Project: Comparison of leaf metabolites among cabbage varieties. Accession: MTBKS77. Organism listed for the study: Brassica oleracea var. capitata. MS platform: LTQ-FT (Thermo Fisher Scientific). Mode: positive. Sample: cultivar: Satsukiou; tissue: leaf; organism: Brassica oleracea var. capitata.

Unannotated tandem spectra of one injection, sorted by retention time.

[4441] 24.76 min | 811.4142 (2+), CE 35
strong (>30%): 680.090 736.617
medium (5-30%): 666.083 680.972 722.685 737.497 787.850 788.527 793.272 794.087 1065.570 1164.509 1165.563 1221.651
weak (<5%): 723.715 727.720 801.813 994.504 995.625 1066.539 1166.577 1222.524

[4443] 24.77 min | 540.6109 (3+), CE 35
strong (>30%): 463.517 497.336 522.209 680.295
medium (5-30%): 172.966 266.504 269.102 287.346 292.190 303.375 333.110 335.079 345.131 363.134 365.192 376.889 378.054 407.656 419.254 420.346 422.007 431.740 445.990 467.809 471.886 494.240 496.181 503.289 510.984 525.283 736.443
weak (<5%): 328.376 392.764 527.308 812.457

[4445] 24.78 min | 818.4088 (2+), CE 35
strong (>30%): 679.836 736.568 778.045 786.588 1164.580
medium (5-30%): 472.233 666.008 680.452 687.807 722.685 744.554 801.040 994.451 1065.505 1066.431 1165.564 1221.583 1222.607 1358.610
weak (<5%): 278.298 308.267 571.457 642.272 686.586 730.399 743.750 763.706 764.554 801.934 808.494 995.622 1136.673 1147.526

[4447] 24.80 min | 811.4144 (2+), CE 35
strong (>30%): 680.162 736.456 737.082
medium (5-30%): 666.056 680.932 723.110 728.309 737.912 788.216 793.592 801.902 1066.593 1164.479 1165.537 1166.552 1221.639 1222.659
weak (<5%): 308.175 666.929 722.403 788.935 794.400 994.405 995.519 1065.477

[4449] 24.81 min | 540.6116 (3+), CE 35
strong (>30%): 736.282 736.895
medium (5-30%): 349.737 404.920 481.066 482.323 500.512 509.610 627.455 666.575 680.671 728.066 757.790
weak (<5%): 397.218 401.551 453.541 456.304 579.582 679.713 937.020 1165.713 1193.867 1221.470

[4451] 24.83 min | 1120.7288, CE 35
strong (>30%): 587.184 796.537 864.643 870.154 879.223 890.101 958.461 990.034 1007.544 1010.673 1075.686 1093.593
medium (5-30%): 571.626 606.514 620.690 660.690 670.562 722.219 725.236 767.934 798.441 829.110 862.853 863.735 948.497 976.729 994.910 1038.115 1062.083 1062.945 1088.310
weak (<5%): 1077.417

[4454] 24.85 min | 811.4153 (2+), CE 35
strong (>30%): 680.135 736.366 737.131
medium (5-30%): 666.121 681.078 722.681 723.597 727.685 788.121 788.946 793.314 801.780 1065.476 1066.502 1164.540 1165.615 1221.573 1222.629
weak (<5%): 456.211 794.126 802.520 994.376 995.463 1166.652

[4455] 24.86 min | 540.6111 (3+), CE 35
strong (>30%): 378.420 680.018 736.361
medium (5-30%): 344.115 374.932 377.667 396.123 423.364 443.083 479.153 494.964 496.635 520.734 522.446

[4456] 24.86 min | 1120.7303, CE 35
strong (>30%): 646.205 940.661 964.722 982.386 1007.652 1035.323 1044.287 1076.195 1093.740
medium (5-30%): 421.298 497.900 553.867 620.443 651.000 722.648 739.431 745.074 781.514 797.417 836.541 851.808 890.057 942.193 969.024 990.041 1002.084 1010.839 1062.520 1077.369 1092.874

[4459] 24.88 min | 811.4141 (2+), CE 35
strong (>30%): 680.204 736.670
medium (5-30%): 666.168 680.991 722.616 737.462 787.897 788.551 793.175 793.985 1065.533 1066.554 1164.520 1165.588 1222.584
weak (<5%): 308.191 723.549 802.133 994.492 995.331 1166.635 1221.573

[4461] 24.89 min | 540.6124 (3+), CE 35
strong (>30%): 522.227 523.055 736.544
medium (5-30%): 198.173 281.363 319.951 330.568 332.960 336.041 376.249 378.193 395.269 405.911 411.117 442.333 479.679 493.674 512.513 531.647 687.029 718.047
weak (<5%): 438.506

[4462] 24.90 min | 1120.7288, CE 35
strong (>30%): 639.787 1010.398 1093.478
medium (5-30%): 545.459 615.399 651.453 655.085 729.451 730.505 734.359 765.628 778.140 792.232 808.361 878.109 879.692 890.105 896.589 922.516 940.317 990.040 994.723 1029.693 1039.145 1056.308 1070.225 1102.562
weak (<5%): 888.208

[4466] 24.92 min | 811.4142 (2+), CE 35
strong (>30%): 680.077 736.635
medium (5-30%): 665.815 666.554 680.898 722.652 737.497 788.190 793.612 801.767 1065.527 1164.559 1165.587 1221.627 1222.687
weak (<5%): 723.352 728.065 789.016 1066.544 1166.637

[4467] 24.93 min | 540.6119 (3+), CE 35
strong (>30%): 217.935 252.053 303.369 378.998 450.140 459.314 480.964 497.577 503.563 522.366 523.204 736.831
medium (5-30%): 277.525 310.146 323.214 327.377 368.206 378.311 456.886 466.144 472.126 476.073 494.636 560.281 808.719

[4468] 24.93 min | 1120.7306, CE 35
strong (>30%): 666.300 730.249 766.081 789.903 818.544 879.397 894.393 990.036 1007.755 1062.623 1093.880
medium (5-30%): 511.279 654.483 696.269 720.292 750.364 776.864 796.389 836.534 895.481 896.337 897.561 912.336 940.575 957.632 958.725 964.391 1021.621 1023.523 1076.738 1089.309 1102.281

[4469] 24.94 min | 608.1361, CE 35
strong (>30%): 395.251
medium (5-30%): 363.178 396.379
weak (<5%): 575.220

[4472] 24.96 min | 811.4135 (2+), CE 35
strong (>30%): 680.132 736.620
medium (5-30%): 666.139 681.025 722.623 727.781 737.450 787.803 788.610 1065.573 1164.635 1165.684 1221.601 1222.520
weak (<5%): 723.512 793.293 793.977 801.780 994.449 1066.543 1166.580

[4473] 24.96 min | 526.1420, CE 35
strong (>30%): 160.095
weak (<5%): 348.247 379.024 494.315

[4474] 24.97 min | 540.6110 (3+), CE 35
strong (>30%): 509.707 736.363 736.974
medium (5-30%): 216.821 233.206 244.203 295.109 300.210 327.331 358.379 377.951 411.460 443.353 482.001 485.268 497.670 511.994 523.335 525.371 626.443 662.545 728.094 785.723
weak (<5%): 177.289 315.458 498.536 522.708 526.364 723.492 870.856

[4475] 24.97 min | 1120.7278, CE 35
strong (>30%): 778.088 877.661 896.343 1010.411 1026.550 1093.902
medium (5-30%): 462.076 538.356 603.019 640.755 680.207 717.694 722.678 763.691 766.931 781.399 826.293 829.555 866.169 879.030 879.636 882.137 890.118 895.470 905.028 926.539 930.895 989.934 994.374 1007.480 1035.404 1038.523 1056.314 1062.752 1078.064 1098.543

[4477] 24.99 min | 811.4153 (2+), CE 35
strong (>30%): 680.430 736.740
medium (5-30%): 666.139 679.814 722.886 737.523 788.341 793.363 794.083 801.777 1065.509 1066.496 1164.555 1165.604 1222.644
weak (<5%): 666.948 727.837 994.361 1166.626 1221.554

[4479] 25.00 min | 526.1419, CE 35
strong (>30%): 160.098
weak (<5%): 307.093 396.919

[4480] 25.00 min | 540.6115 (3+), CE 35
strong (>30%): 184.372 258.532 378.278 391.282 418.999 471.723 523.089 628.154 697.365
medium (5-30%): 181.511 213.865 263.236 318.298 345.889 392.351 407.285 441.067 495.829 496.876 555.390

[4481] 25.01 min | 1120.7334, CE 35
strong (>30%): 552.147 746.099 755.231 822.562 879.474 896.551 912.604 948.612 973.728 990.304 1007.413 1063.773 1087.903 1088.629 1093.846
medium (5-30%): 395.182 497.182 591.458 703.952 747.439 778.036 851.708 857.720 878.158 890.117 895.631 904.686 964.723 972.624 979.713 989.665 1025.750 1077.505 1089.887

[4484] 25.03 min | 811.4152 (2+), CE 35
strong (>30%): 680.153 736.646
medium (5-30%): 666.519 681.000 722.702 727.610 737.507 788.158 789.015 793.327 801.611 1065.488 1164.567 1165.552 1221.519 1222.552
weak (<5%): 665.840 728.664 994.422 1066.493 1166.549

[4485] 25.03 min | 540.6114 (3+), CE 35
strong (>30%): 491.318 523.105 671.234
medium (5-30%): 318.248 327.090 346.055 369.293 381.628 393.357 408.514 411.264 440.164 443.077 469.060 495.465 505.778 511.901 520.830
weak (<5%): 251.312 396.131

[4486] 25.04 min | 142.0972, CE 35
strong (>30%): 97.103 98.125 124.130
medium (5-30%): 59.953 84.077 96.061 133.177
weak (<5%): 80.992 110.040

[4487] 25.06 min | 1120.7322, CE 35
strong (>30%): 654.514 744.132 989.975 1093.746 1105.618
medium (5-30%): 342.928 651.505 658.564 669.346 680.505 682.375 722.490 745.216 764.265 796.514 836.195 860.280 878.183 890.139 958.888 992.508 1010.241 1010.854 1060.542 1074.320 1088.666
weak (<5%): 993.793 1026.534

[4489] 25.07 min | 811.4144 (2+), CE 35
strong (>30%): 680.563 736.630
medium (5-30%): 665.768 666.567 679.836 722.623 737.481 787.891 788.559 793.174 1065.449 1066.474 1164.566 1165.616 1221.668
weak (<5%): 723.483 794.057 802.029 994.451 1166.666 1222.612

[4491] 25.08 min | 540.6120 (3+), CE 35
strong (>30%): 496.788 736.526
medium (5-30%): 168.391 309.459 310.169 371.151 378.234 405.241 411.240 455.414 469.277 470.358 477.160 478.895 484.783 497.607 510.431 513.235 522.620 523.603 524.969 610.315
weak (<5%): 327.208 494.364

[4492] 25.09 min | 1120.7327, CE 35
strong (>30%): 1093.652
medium (5-30%): 431.147 526.176 677.891 755.092 756.394 762.797 765.856 777.938 836.456 858.240 878.005 879.235 889.811 896.021 897.644 924.967 932.508 939.583 946.528 957.994 964.298 1049.781 1077.818 1084.576 1090.875 1102.395
weak (<5%): 835.707 912.803 994.661 1010.147 1010.771

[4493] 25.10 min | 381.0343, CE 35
strong (>30%): 311.958 312.967

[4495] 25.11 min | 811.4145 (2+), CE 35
strong (>30%): 680.102 736.585
medium (5-30%): 666.174 680.990 722.637 737.512 788.116 793.125 801.868 1065.494 1164.526 1165.595 1221.575
weak (<5%): 727.552 788.923 794.071 994.423 1066.511 1222.559

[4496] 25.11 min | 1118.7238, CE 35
strong (>30%): 794.433 873.945 894.384 928.216 1054.125 1100.398
medium (5-30%): 775.229 1103.784

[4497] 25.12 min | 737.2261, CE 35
strong (>30%): 369.089
medium (5-30%): 207.138 351.084

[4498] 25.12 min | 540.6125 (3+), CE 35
strong (>30%): 395.346 472.773 491.684 496.194 512.825 525.755 679.842 736.337 808.589
medium (5-30%): 173.197 366.908 407.710 420.998 449.413 453.111 454.195 463.211 484.390 497.335 522.102 523.781 743.142 764.126 849.886
weak (<5%): 278.923 483.317

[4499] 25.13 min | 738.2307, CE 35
strong (>30%): 369.076 370.031
medium (5-30%): 207.101 208.089 351.278 352.190
weak (<5%): 575.092 694.576 699.755

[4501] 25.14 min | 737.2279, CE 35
strong (>30%): 369.119
medium (5-30%): 207.121 351.102

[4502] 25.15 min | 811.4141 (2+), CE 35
strong (>30%): 736.632
medium (5-30%): 665.822 666.569 679.826 680.471 722.699 737.417 788.167 793.746 1065.555 1164.519 1165.572 1221.698 1222.617
weak (<5%): 727.633 788.947 792.965 801.779 994.391 1066.590 1166.662

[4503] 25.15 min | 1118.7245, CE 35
strong (>30%): 500.246 736.412 859.594 886.410 893.738 909.647 948.875 956.357 1020.417 1043.924 1091.660
medium (5-30%): 503.443 667.505 772.090 904.778 955.461 1082.273 1098.840
